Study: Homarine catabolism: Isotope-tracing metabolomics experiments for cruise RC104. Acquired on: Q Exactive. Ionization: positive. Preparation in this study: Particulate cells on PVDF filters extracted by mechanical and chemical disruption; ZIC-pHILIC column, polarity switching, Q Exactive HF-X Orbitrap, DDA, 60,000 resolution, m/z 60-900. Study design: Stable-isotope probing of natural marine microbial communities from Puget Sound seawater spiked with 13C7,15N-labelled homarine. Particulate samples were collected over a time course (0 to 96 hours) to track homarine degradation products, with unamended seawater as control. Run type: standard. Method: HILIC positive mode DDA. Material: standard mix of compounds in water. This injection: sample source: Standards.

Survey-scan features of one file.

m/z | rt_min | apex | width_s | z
427.1811 | 9.96 | 1.6e4 | 15 | -
98.0842 | 9.96 | 1.5e4 | 18 | -
132.1201 | 9.98 | 2.8e4 | 11 | -
140.0042 | 9.98 | 2.1e4 | 23 | -
151.1310 | 9.98 | 2.0e4 | 78 | -
107.0607 | 9.98 | 1.6e4 | 10 | -
135.0177 | 9.98 | 1.5e4 | 9 | -
162.6105 | 10.00 | 2.5e4 | 9 | -
166.0734 | 10.00 | 2.4e4 | 23 | -
231.9828 | 10.00 | 2.0e4 | 49 | -
252.1440 | 10.00 | 1.4e4 | 9 | -
384.4026 | 10.00 | 1.3e4 | 7 | -
243.0825 | 10.02 | 3.3e4 | 9 | -
247.0538 | 10.02 | 2.5e4 | 14 | -
213.0944 | 10.02 | 1.8e4 | 34 | -
303.0910 | 10.02 | 1.6e4 | 14 | -
103.0869 | 10.02 | 1.5e4 | 8 | -
123.0073 | 10.04 | 2.3e4 | 69 | -
175.1229 | 10.04 | 2.3e4 | 24 | -
127.0201 | 10.04 | 1.8e4 | 14 | -
84.0450 | 10.04 | 1.8e4 | 25 | -
230.2476 | 10.07 | 1.8e4 | 11 | -
102.5359 | 10.07 | 1.6e4 | 10 | -
450.0954 | 10.07 | 1.6e4 | 10 | -
376.0143 | 10.09 | 2.2e4 | 20 | -
270.1480 | 10.09 | 2.0e4 | 15 | -
108.0116 | 10.11 | 2.5e4 | 13 | -
137.1073 | 10.11 | 1.6e4 | 15 | -
281.1091 | 10.11 | 1.6e4 | 18 | -
388.1131 | 10.11 | 1.6e4 | 11 | -
98.0717 | 10.11 | 1.4e4 | 9 | -
368.0363 | 10.13 | 3.4e4 | 15 | -
347.0516 | 10.13 | 2.1e4 | 15 | -
226.1588 | 10.13 | 2.0e4 | 96 | -
88.0220 | 10.13 | 2.0e4 | 14 | -
290.2687 | 10.13 | 1.5e4 | 19 | -
171.0797 | 10.13 | 1.4e4 | 10 | -
135.0659 | 10.13 | 1.4e4 | 19 | -
287.0006 | 10.15 | 2.2e4 | 20 | -
114.0552 | 10.15 | 2.1e4 | 24 | -
274.2738 | 10.15 | 1.7e4 | 27 | -
169.9857 | 10.15 | 1.5e4 | 11 | -
91.0547 | 10.15 | 1.4e4 | 11 | -
320.1022 | 10.15 | 1.4e4 | 8 | -
107.0706 | 10.15 | 1.4e4 | 63 | -
62.0191 | 10.17 | 2.1e4 | 7 | -
243.1337 | 10.17 | 1.5e4 | 20 | -
179.1622 | 10.17 | 1.5e4 | 11 | -
159.0764 | 10.17 | 1.2e4 | 8 | -
73.0290 | 10.19 | 3.3e4 | 11 | -
246.0219 | 10.19 | 2.9e4 | 15 | -
120.0241 | 10.19 | 2.7e4 | 12 | -
126.0663 | 10.19 | 2.1e4 | 18 | -
104.1073 | 10.19 | 1.8e4 | 15 | -
288.0346 | 10.21 | 2.9e4 | 21 | -
185.0770 | 10.21 | 2.0e4 | 44 | -
391.1121 | 10.21 | 1.5e4 | 8 | -
251.0364 | 10.21 | 1.4e4 | 14 | -
195.1213 | 10.21 | 1.3e4 | 12 | -
207.0283 | 10.21 | 1.2e4 | 8 | -
135.0145 | 10.21 | 1.2e4 | 6 | -
62.9825 | 10.21 | 1.1e4 | 33 | -
60.0581 | 10.23 | 2.7e4 | 10 | -
134.6439 | 10.23 | 2.3e4 | 12 | -
85.0289 | 10.23 | 1.9e4 | 24 | -
135.0268 | 10.23 | 1.9e4 | 15 | -
228.2322 | 10.23 | 1.8e4 | 12 | -
61.0114 | 10.23 | 1.5e4 | 6 | -
62.0192 | 10.23 | 1.3e4 | 9 | -
492.3234 | 10.23 | 1.1e4 | 22 | -
112.0508 | 10.25 | 2.2e4 | 34 | -
145.9854 | 10.25 | 1.9e4 | 35 | -
384.4026 | 10.25 | 1.3e4 | 47 | -
126.0774 | 10.25 | 1.2e4 | 114 | -
313.1430 | 10.25 | 1.2e4 | 28 | -
229.1990 | 10.25 | 1.1e4 | 14 | -
101.0349 | 10.25 | 7.3e3 | 18 | -
97.0400 | 10.28 | 1.7e4 | 23 | -
183.1603 | 10.28 | 1.2e4 | 12 | -
106.0379 | 10.28 | 1.2e4 | 18 | -
86.0970 | 10.28 | 1.1e4 | 17 | -
142.1225 | 10.28 | 1.0e4 | 9 | -
212.0739 | 10.28 | 9.8e3 | 52 | -
93.0551 | 10.30 | 2.6e4 | 14 | -
117.0661 | 10.30 | 1.6e4 | 22 | -
133.0634 | 10.30 | 1.4e4 | 15 | -
213.0945 | 10.30 | 1.2e4 | 26 | -
329.2795 | 10.30 | 1.2e4 | 31 | -
159.0303 | 10.30 | 8.4e3 | 8 | -
60.0581 | 10.32 | 2.0e4 | 15 | -
286.2122 | 10.32 | 1.4e4 | 26 | -
427.1816 | 10.32 | 1.0e4 | 8 | -
164.9813 | 10.32 | 9.3e3 | 8 | -
168.0687 | 10.32 | 8.1e3 | 5 | -
315.0030 | 10.32 | 7.8e3 | 15 | -
230.0956 | 10.34 | 2.7e4 | 15 | -
135.0192 | 10.34 | 2.5e4 | 13 | -
161.0961 | 10.34 | 2.3e4 | 116 | -
147.0916 | 10.34 | 1.6e4 | 63 | -
208.1694 | 10.34 | 1.5e4 | 8 | -
211.1076 | 10.34 | 9.7e3 | 29 | -
324.2167 | 10.34 | 7.4e3 | 11 | -
352.9798 | 10.36 | 1.1e4 | 13 | -
208.0930 | 10.36 | 7.6e3 | 40 | -
299.9695 | 10.39 | 2.9e4 | 12 | -
386.9655 | 10.39 | 2.2e4 | 16 | -
219.9892 | 10.39 | 1.5e4 | 31 | -
165.0303 | 10.39 | 1.1e4 | 37 | -
83.0383 | 10.39 | 9.4e3 | 11 | -
336.3255 | 10.39 | 9.0e3 | 12 | -
123.0489 | 10.41 | 2.7e4 | 11 | -
343.2952 | 10.41 | 1.4e4 | 74 | -
470.9355 | 10.41 | 1.1e4 | 11 | -
144.1017 | 10.41 | 9.1e3 | 21 | -
388.9619 | 10.41 | 9.1e3 | 8 | -
198.0171 | 10.41 | 8.9e3 | 12 | -
244.2633 | 10.41 | 7.6e3 | 15 | -
666.1316 | 10.41 | 6.9e3 | 8 | -
100.0397 | 10.43 | 1.4e4 | 37 | -
244.1905 | 10.43 | 9.7e3 | 9 | -
71.0691 | 10.43 | 8.3e3 | 13 | -
139.0281 | 10.43 | 6.8e3 | 7 | -
279.1588 | 10.45 | 2.0e4 | 5 | -
252.1439 | 10.45 | 1.6e4 | 48 | -
141.1134 | 10.45 | 1.2e4 | 30 | -
285.1998 | 10.45 | 1.2e4 | 16 | -
148.0968 | 10.45 | 9.8e3 | 15 | -
98.0717 | 10.45 | 9.8e3 | 73 | -
95.0495 | 10.47 | 2.7e4 | 20 | -
215.0880 | 10.47 | 1.2e4 | 16 | -
179.1623 | 10.47 | 1.1e4 | 47 | -
355.3679 | 10.47 | 9.9e3 | 31 | -
155.0420 | 10.47 | 9.5e3 | 14 | -
89.0602 | 10.47 | 8.5e3 | 29 | -
115.9643 | 10.47 | 7.3e3 | 8 | -
252.0677 | 10.50 | 1.3e4 | 17 | -
80.0212 | 10.50 | 1.2e4 | 13 | -
273.1264 | 10.50 | 9.2e3 | 32 | -
131.0815 | 10.52 | 3.0e4 | 20 | -
179.0736 | 10.52 | 1.1e4 | 85 | -
168.0687 | 10.52 | 1.1e4 | 38 | -
123.0151 | 10.52 | 1.0e4 | 39 | -
137.0455 | 10.52 | 9.5e3 | 20 | -
158.0965 | 10.52 | 8.9e3 | 52 | -
84.0579 | 10.54 | 2.4e4 | 9 | -
216.0957 | 10.54 | 1.2e4 | 73 | -
251.0336 | 10.54 | 1.2e4 | 7 | -
149.1171 | 10.54 | 1.2e4 | 25 | -
173.1285 | 10.54 | 1.1e4 | 27 | -
101.0533 | 10.54 | 8.5e3 | 58 | -
163.0751 | 10.54 | 8.4e3 | 8 | -
93.0219 | 10.54 | 8.3e3 | 9 | -
98.9846 | 10.54 | 8.1e3 | 17 | -
155.1177 | 10.54 | 7.5e3 | 14 | -
340.0470 | 10.54 | 7.1e3 | 8 | -
150.5637 | 10.56 | 3.0e4 | 18 | 2
151.5229 | 10.56 | 3.0e4 | 14 | -
330.0515 | 10.56 | 1.3e4 | 9 | -
88.1126 | 10.56 | 1.2e4 | 37 | -
232.0487 | 10.56 | 1.2e4 | 18 | -
193.0434 | 10.56 | 1.1e4 | 16 | -
125.0470 | 10.56 | 1.0e4 | 12 | -
208.1695 | 10.56 | 9.4e3 | 7 | -
371.3265 | 10.56 | 8.8e3 | 24 | -
101.0597 | 10.56 | 6.8e3 | 17 | -
187.1440 | 10.59 | 2.0e4 | 38 | -
235.1038 | 10.59 | 1.4e4 | 24 | -
183.0782 | 10.59 | 1.2e4 | 20 | -
213.0940 | 10.59 | 1.0e4 | 16 | -
210.0549 | 10.59 | 9.6e3 | 9 | -
286.0619 | 10.61 | 1.2e4 | 15 | -
244.1906 | 10.61 | 8.7e3 | 16 | -
229.1990 | 10.61 | 8.0e3 | 17 | -
123.0662 | 10.61 | 7.0e3 | 16 | -
109.1015 | 10.61 | 7.0e3 | 28 | -
247.0827 | 10.63 | 1.9e4 | 14 | -
262.0595 | 10.63 | 1.7e4 | 23 | -
115.0949 | 10.63 | 1.3e4 | 52 | -
142.0479 | 10.63 | 9.5e3 | 12 | -
184.0372 | 10.63 | 8.6e3 | 14 | -
88.0890 | 10.63 | 7.7e3 | 27 | -
245.0480 | 10.65 | 3.2e4 | 15 | -
666.1315 | 10.65 | 1.4e4 | 9 | -
164.9812 | 10.65 | 1.2e4 | 65 | -
492.3235 | 10.65 | 1.1e4 | 8 | -
146.0923 | 10.65 | 1.0e4 | 43 | -
226.1035 | 10.65 | 9.7e3 | 40 | -
154.1338 | 10.65 | 9.0e3 | 26 | -
436.3418 | 10.65 | 8.1e3 | 12 | -
215.0887 | 10.67 | 1.5e4 | 19 | -
128.9535 | 10.67 | 1.3e4 | 27 | -
123.3938 | 10.67 | 1.3e4 | 35 | -
227.0623 | 10.67 | 9.2e3 | 26 | -
324.2166 | 10.67 | 9.2e3 | 24 | -
104.0372 | 10.67 | 8.4e3 | 43 | -
285.1999 | 10.67 | 8.0e3 | 46 | -
179.0636 | 10.67 | 6.7e3 | 5 | -
198.1236 | 10.69 | 2.3e4 | 23 | -
162.9844 | 10.69 | 1.9e4 | 73 | -
351.0256 | 10.69 | 1.3e4 | 17 | -
